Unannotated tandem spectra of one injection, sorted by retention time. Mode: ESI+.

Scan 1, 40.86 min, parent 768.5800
Product m/z;Rel. Int.
627.5526;100.0
184.0244;93.6
709.5115;59.4
185.0320;18.0
626.5748;12.7
585.5042;11.2
625.5598;7.5
186.0412;5.7
527.3781;5.3
628.2091;5.2
528.3470;4.2
526.3829;2.3

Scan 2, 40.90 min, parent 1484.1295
Product m/z;Rel. Int.
792.6259;100.0
692.5972;63.2
718.5996;16.8
806.6973;14.9
766.6094;14.5
706.6088;9.9
793.6033;7.8
975.7640;7.5
767.6004;6.6
794.6136;6.3
1425.1570;6.1
691.7568;5.8
717.6027;5.4
768.6033;4.6
875.7358;4.0
716.6409;2.6
690.6202;2.3
780.6550;2.2
732.6447;2.2

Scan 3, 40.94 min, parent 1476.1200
Product m/z;Rel. Int.
692.5625;100.0
784.5995;78.8
718.5828;28.6
758.5354;23.5
798.5763;18.9
967.6133;13.3
706.6737;11.9
1417.0862;9.6
759.5741;8.6
772.5842;8.6
716.5355;8.6
760.5680;8.2
717.5746;7.9
785.5681;7.3
691.5641;5.2
693.5067;4.9
732.6534;4.9
786.7096;4.7
875.5972;4.0
704.5709;3.8
773.6529;3.2
941.7084;3.1
730.6213;2.9
690.5823;2.7
783.7167;2.5
956.7668;2.1
869.7250;2.1

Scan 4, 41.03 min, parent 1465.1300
Product m/z;Rel. Int.
692.5863;100.0
693.5940;86.2
772.5814;71.6
773.6989;69.6
718.7018;60.1
719.6200;49.1
747.5907;30.9
746.7104;28.0
732.6631;27.1
733.6014;23.9
707.7346;19.6
787.6626;16.9
786.6987;16.1
706.6246;14.8
1406.0809;11.8
955.6750;11.1
758.6903;9.6
748.6626;8.7
761.6254;8.1
956.7848;7.7
759.6753;6.7
717.7310;6.4
930.7899;5.3
760.6926;4.2
778.6343;4.2
749.6237;3.5
817.5964;3.0
721.5576;2.9
875.6943;2.9
929.7834;2.9
902.8591;2.9
901.9996;2.6
942.7302;2.4
694.6997;2.3
716.6427;2.1

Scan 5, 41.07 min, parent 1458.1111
Product m/z;Rel. Int.
692.5890;100.0
766.6096;82.4
780.6161;14.7
706.6073;12.5
949.6698;10.2
1399.1854;5.7
742.6261;5.6
716.6055;4.9
767.5815;4.4
875.6572;4.1
691.6027;3.6
768.6747;3.0
690.6202;2.0

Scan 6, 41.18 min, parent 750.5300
Product m/z;Rel. Int.
365.2532;100.0
364.2553;75.8
366.2455;49.0
386.2720;37.1
732.5507;34.1
387.2572;28.5
385.2741;18.7
609.5420;10.5
390.2435;2.8
267.2409;2.6
266.2563;2.6

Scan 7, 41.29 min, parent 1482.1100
Product m/z;Rel. Int.
766.5953;100.0
716.5646;74.8
792.6007;18.0
780.5897;11.6
730.5870;10.1
690.5587;9.7
949.5787;6.1
899.6205;6.1
692.6594;5.6
1423.1051;5.5
790.5769;5.0
806.6345;2.0

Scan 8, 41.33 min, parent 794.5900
Product m/z;Rel. Int.
184.0433;100.0
185.0260;21.0
735.5455;10.8
653.5551;5.6
186.0166;5.4
527.3627;2.4
611.5584;2.1

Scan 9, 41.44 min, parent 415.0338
Product m/z;Rel. Int.
119.0566;100.0
326.9379;79.7
295.0740;29.2
277.1478;8.1
126.9729;6.9
344.9084;6.5
133.0126;6.2
397.2594;5.8
398.8130;4.9
279.0782;3.7
247.0574;3.3
91.0493;2.9

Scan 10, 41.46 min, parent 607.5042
Product m/z;Rel. Int.
551.3463;100.0
279.2461;69.5
589.5269;9.3
495.2773;9.0
309.2237;4.8
552.3479;4.3
277.2345;3.2
261.1901;2.5
265.2129;2.3
291.1788;2.0

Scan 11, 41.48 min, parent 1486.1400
Product m/z;Rel. Int.
719.5643;100.0
768.5775;82.9
693.5754;79.4
793.6182;75.7
718.5927;73.4
767.5865;70.1
720.6018;63.5
766.5950;62.0
794.6030;57.0
692.5603;55.3
792.5997;37.8
694.5946;29.8
1427.1923;18.0
781.6804;14.3
782.6620;13.3
732.5814;11.4
733.6561;11.0
807.6417;10.5
780.6865;10.2
717.7520;9.7
951.7682;9.6
769.6110;8.5
707.5431;8.4
808.6536;6.9
706.6001;6.8
902.6705;6.2
770.6678;5.8
977.7466;5.7
734.6410;5.7
708.6851;5.5
796.6133;5.4
806.7036;4.6
903.6997;4.5
950.7789;4.4
976.7712;3.8
526.4088;3.7

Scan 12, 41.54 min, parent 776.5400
Product m/z;Rel. Int.
391.2761;100.0
390.2745;68.9
392.2648;53.7
386.2726;32.2
758.5707;29.0
387.2750;23.9
385.2740;17.9
635.5677;11.5
591.5782;8.2
183.9924;3.1
607.6167;2.5
577.5476;2.2

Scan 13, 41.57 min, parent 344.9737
Product m/z;Rel. Int.
313.1711;100.0
327.2542;55.0
288.2685;30.2
233.1043;22.1
289.2246;12.6
299.2407;9.5
328.2089;7.6
326.3994;7.2
298.3271;6.5
328.9364;5.8
301.2457;5.6
283.3183;5.5
309.1898;5.0
317.3434;4.4
163.1365;2.6
243.1926;2.6
191.1373;2.5
303.1689;2.4
177.1741;2.4
263.2030;2.1
206.0638;2.1
203.1572;2.0

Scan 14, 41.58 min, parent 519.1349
Product m/z;Rel. Int.
264.2665;100.0
299.0593;30.4
265.2700;19.0
281.0493;18.7
149.0436;13.5
344.9725;10.6
262.2507;5.7
359.0262;4.5
167.0545;4.5
221.0825;3.8
415.0315;3.2
341.0139;2.9
326.9569;2.3

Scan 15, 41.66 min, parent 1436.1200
Product m/z;Rel. Int.
718.6071;100.0
732.6136;16.5
719.5972;13.2
744.6085;10.7
692.5916;9.1
901.6843;8.5
720.5718;8.2
717.7283;7.6
716.6761;5.8
1377.1340;4.5
706.6230;2.2
693.6572;2.1
690.5948;2.0

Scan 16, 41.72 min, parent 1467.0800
Product m/z;Rel. Int.
748.6328;100.0
719.6688;89.7
734.6277;75.9
720.5957;72.6
747.6755;69.0
721.5762;68.3
746.6422;49.5
718.6750;40.3
732.6449;37.4
761.7556;34.7
733.6576;30.9
707.7187;29.4
735.5858;29.1
773.5985;26.9
760.7330;24.2
692.6505;23.7
774.7295;22.5
694.5154;17.3
693.6774;15.7
1408.1384;15.4
749.5995;15.1
904.7120;14.0
722.6962;10.5
695.6130;9.7
957.8776;9.5
931.7798;7.8
930.7529;7.2
759.5499;6.7
787.6885;6.6
708.5283;6.3
775.7485;6.1
789.7081;5.8
745.6074;5.7
706.6498;4.9
911.5938;4.8
701.6167;4.3

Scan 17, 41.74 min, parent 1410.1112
Product m/z;Rel. Int.
718.6035;100.0
692.5794;87.3
706.5502;14.2
732.6042;13.2
875.6226;6.7
1351.0795;6.7
693.5478;6.5
901.6562;6.5
717.5789;5.7
719.5933;4.7
694.5519;3.5
716.6206;2.2

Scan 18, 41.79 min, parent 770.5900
Product m/z;Rel. Int.
727.5091;100.0
184.0084;85.7
629.5485;28.0
185.0078;21.7
647.5104;10.2
186.0174;7.1
386.2393;5.0
505.2399;3.6
711.4744;2.4

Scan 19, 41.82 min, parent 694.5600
Product m/z;Rel. Int.
184.0015;100.0
185.0134;33.8
186.0173;14.4
638.4308;2.8

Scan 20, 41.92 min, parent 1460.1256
Product m/z;Rel. Int.
718.5884;100.0
742.5992;78.7
768.6360;72.9
692.6063;63.4
744.6726;16.3
716.5662;15.8
756.7092;14.9
782.6755;12.3
1401.2086;12.3
732.6411;11.4
925.7014;9.0
768.0156;8.7
693.5941;7.7
743.6832;6.5
901.6213;5.9
706.6447;5.6
951.7897;4.8
717.6229;4.2
875.7393;4.0
769.6241;3.7
730.6273;2.7
694.5377;2.4
899.7520;2.3
719.5060;2.3
758.7184;2.1
766.7619;2.1

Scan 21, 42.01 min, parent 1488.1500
Product m/z;Rel. Int.
769.6559;100.0
719.6107;81.9
770.6512;63.8
768.6454;55.6
718.6320;43.3
720.5985;40.8
746.6879;16.7
742.7057;15.7
1429.1588;15.1
783.6836;12.5
733.7026;11.9
784.6737;10.2
744.7164;10.1
734.6812;8.7
716.6648;8.3
782.7189;7.9
902.7755;7.8
745.6923;7.7
795.7323;5.7
772.6963;5.5
953.6654;5.4
951.8627;5.3
794.7117;4.3
903.7404;4.0
758.7007;4.0
952.7821;3.9
756.7339;3.8
796.7273;3.7
760.6633;3.5
721.5214;3.3
743.6541;2.9
929.7690;2.9
693.6833;2.9
901.7572;2.8
694.5267;2.8
894.6792;2.7

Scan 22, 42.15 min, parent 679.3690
Product m/z;Rel. Int.
323.2986;100.0
662.3696;93.8
623.4266;62.8
322.0206;34.6
184.0084;24.6
305.2878;17.0
661.5618;16.5
567.3985;8.6
555.5901;4.5
323.9237;3.6
622.4921;3.4
185.0536;3.2
533.5438;2.6
538.5946;2.5

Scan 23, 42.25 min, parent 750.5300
Product m/z;Rel. Int.
609.5255;100.0
364.2508;15.5
365.2552;14.9
366.2660;7.5
390.2631;7.0
732.5413;6.8
387.2635;6.1
386.2578;5.9
610.1707;3.9
385.2561;2.8

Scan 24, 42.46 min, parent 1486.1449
Product m/z;Rel. Int.
768.6161;100.0
718.5919;82.3
782.6211;16.9
732.5544;9.5
794.6183;8.3
1427.1447;7.1
692.6263;6.2
951.6090;6.1
744.6665;5.2
901.6898;4.9
769.7132;4.0
742.6583;3.0
770.6400;2.9
717.7582;2.2

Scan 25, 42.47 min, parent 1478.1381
Product m/z;Rel. Int.
718.5962;100.0
760.5825;73.3
774.6073;15.3
732.6161;13.4
943.6875;10.1
744.7203;9.6
1419.0891;6.4
734.5978;4.9
719.6801;3.3
761.6014;2.9
901.7484;2.6

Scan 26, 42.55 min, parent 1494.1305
Product m/z;Rel. Int.
760.5643;100.0
734.5813;90.1
748.5945;14.6
774.5703;13.7
1435.1378;6.6
917.6223;5.6
761.5963;4.9
943.7064;4.7
733.6053;3.6
732.5631;2.0

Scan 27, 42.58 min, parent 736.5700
Product m/z;Rel. Int.
184.0236;100.0
185.0291;28.6
186.0284;11.7
378.2700;7.9
359.3089;2.4
718.5502;2.1

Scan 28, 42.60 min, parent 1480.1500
Product m/z;Rel. Int.
719.6306;100.0
761.6268;69.4
720.5975;62.9
718.6012;60.1
760.6082;50.7
762.6226;42.4
734.6161;23.3
746.6306;21.1
745.6412;20.8
1421.2334;13.0
944.6942;12.9
735.6732;11.6
775.6555;11.1
744.6089;10.5
733.6732;10.0
774.6719;9.9
776.6646;8.4
945.7003;7.3
732.6277;7.0
943.7689;5.7
736.6882;5.5
902.7450;2.7
903.7432;2.3
721.2310;2.3
749.7050;2.0

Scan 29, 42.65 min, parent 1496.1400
Product m/z;Rel. Int.
761.6162;100.0
735.6005;85.6
762.5948;58.1
760.6232;56.9
736.6034;53.6
734.6012;51.2
775.6207;14.5
749.5977;12.2
1437.0913;10.0
776.6158;9.7
774.6264;6.9
748.5947;6.6
750.6222;6.5
918.6659;5.6
944.7029;5.5
945.6726;5.4
919.7244;3.9
943.6503;3.6

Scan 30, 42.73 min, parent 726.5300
Product m/z;Rel. Int.
365.2646;100.0
364.2703;70.4
366.2443;55.2
708.5402;32.9
362.2656;29.0
363.2665;20.9
361.2754;15.8
585.5567;3.0

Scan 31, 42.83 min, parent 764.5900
Product m/z;Rel. Int.
184.0212;100.0
186.0238;52.1
185.0255;51.2
187.0354;12.9
705.5248;9.8
623.5688;9.4
721.5676;2.6
609.5297;2.4
188.0552;2.3

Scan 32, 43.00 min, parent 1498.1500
Product m/z;Rel. Int.
762.6223;100.0
736.5852;81.4
763.6226;72.2
761.6272;68.8
737.6230;62.4
735.6149;58.0
760.6331;26.1
764.6343;25.9
734.5897;22.6
738.6116;15.6
1439.2112;13.2
776.7179;11.8
750.7107;11.7
777.6703;11.4
751.6102;10.9
775.6614;9.9
749.6505;8.2
946.6296;5.4
778.6121;5.2
920.7689;5.0
752.6966;4.3
919.7781;4.0
774.6971;3.6
794.5936;3.1
1438.2009;3.0
945.7360;2.9
947.7516;2.8
748.8365;2.2
944.6071;2.2

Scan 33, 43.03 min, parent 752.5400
Product m/z;Rel. Int.
391.2752;100.0
365.2517;67.2
390.2719;67.0
392.2835;61.5
734.5632;56.8
364.2528;51.6
366.2518;36.6
388.2859;31.0
611.5664;29.8
389.2925;26.5
362.2753;24.9
363.2716;16.6
387.2913;16.2
361.2580;13.0
610.5547;2.7
609.5466;2.3
267.2607;2.2

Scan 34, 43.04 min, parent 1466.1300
Product m/z;Rel. Int.
760.6080;100.0
706.5973;97.0
761.6194;28.3
705.6941;23.0
732.5471;21.2
734.5770;15.7
720.5956;15.2
774.7198;14.8
943.6989;14.4
704.5505;12.1
944.7500;11.9
762.6292;10.8
1407.0752;9.1
735.5850;6.6
918.6504;6.2
917.6940;5.3
889.7814;3.5
748.7303;3.3
775.7070;3.2
731.5336;3.1
719.6785;2.8
888.6962;2.2

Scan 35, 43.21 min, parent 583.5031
Product m/z;Rel. Int.
279.2388;100.0
527.3778;34.1
565.5422;30.1
269.2188;21.0
491.4947;17.0
285.1865;12.9
203.0891;9.1
277.3170;8.4
509.4772;8.3
271.2081;7.1
547.6080;6.8
267.1985;6.8
201.2173;5.4
425.5133;5.4
287.2748;5.4
261.2528;4.9
187.1788;4.6
297.3072;3.9
163.1306;3.0
171.0944;3.0
135.1275;3.0
281.2793;2.9
185.1634;2.6
305.1811;2.5
157.0744;2.5
381.3547;2.5
159.0830;2.4
481.5468;2.4
199.1678;2.3
145.0502;2.2
397.4565;2.2
175.1507;2.2
471.3909;2.1

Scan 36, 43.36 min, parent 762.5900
Product m/z;Rel. Int.
184.0384;100.0
185.0254;29.1
186.0389;12.1

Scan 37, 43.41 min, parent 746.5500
Product m/z;Rel. Int.
184.0153;100.0
703.4909;54.7
184.9810;11.8
605.5466;9.1
623.5846;4.3
185.9991;3.8
386.2088;3.6

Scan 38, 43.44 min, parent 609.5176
Product m/z;Rel. Int.
279.2346;100.0
591.5291;36.9
355.0295;31.7
305.2356;21.1
553.4601;10.8
311.1673;8.8
517.5845;8.0
535.5146;7.2
277.2864;6.3
269.1837;6.2
285.2720;5.7
287.2124;5.6
261.2002;5.5
573.5948;5.5
281.2274;5.3
592.4314;4.7
221.1380;4.1
159.1302;4.0
371.2655;3.9
201.1199;3.9
199.1392;3.8
211.1050;3.7
171.0884;3.6
213.1007;3.5
267.2431;3.4
203.1582;3.3
135.1653;3.2
185.1338;3.0
173.1037;2.9
313.2311;2.9
175.1444;2.8
227.1455;2.7
552.5028;2.7
131.1048;2.6
303.3052;2.6
293.2844;2.6

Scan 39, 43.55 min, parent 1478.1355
Product m/z;Rel. Int.
718.6171;100.0
760.6089;69.7
774.6335;17.4
732.6354;14.2
744.6328;13.6
943.6731;9.9
786.6135;8.3
1419.2540;6.7
734.6708;6.6
692.6078;6.6
761.6104;5.8
717.6666;4.2
901.7671;2.9
716.6374;2.9
762.6200;2.3

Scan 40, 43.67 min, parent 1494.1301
Product m/z;Rel. Int.
760.6138;100.0
734.5942;90.6
774.6238;15.4
748.5969;11.6
1435.1615;6.3
943.7537;5.6
917.6263;4.8
761.5844;3.6
733.5988;3.0
732.5683;2.1

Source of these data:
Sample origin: Homo sapiens
MS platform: LTQ Orbitrap Velos
Preparation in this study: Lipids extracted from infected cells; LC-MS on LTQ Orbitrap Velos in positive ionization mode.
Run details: material: cells; dose: MOI 5; strain: 2B4; treatment: mock infection; method: lipidomics, positive ionization, LTQ Orbitrap Velos; time: 72 h post-infection
Dataset: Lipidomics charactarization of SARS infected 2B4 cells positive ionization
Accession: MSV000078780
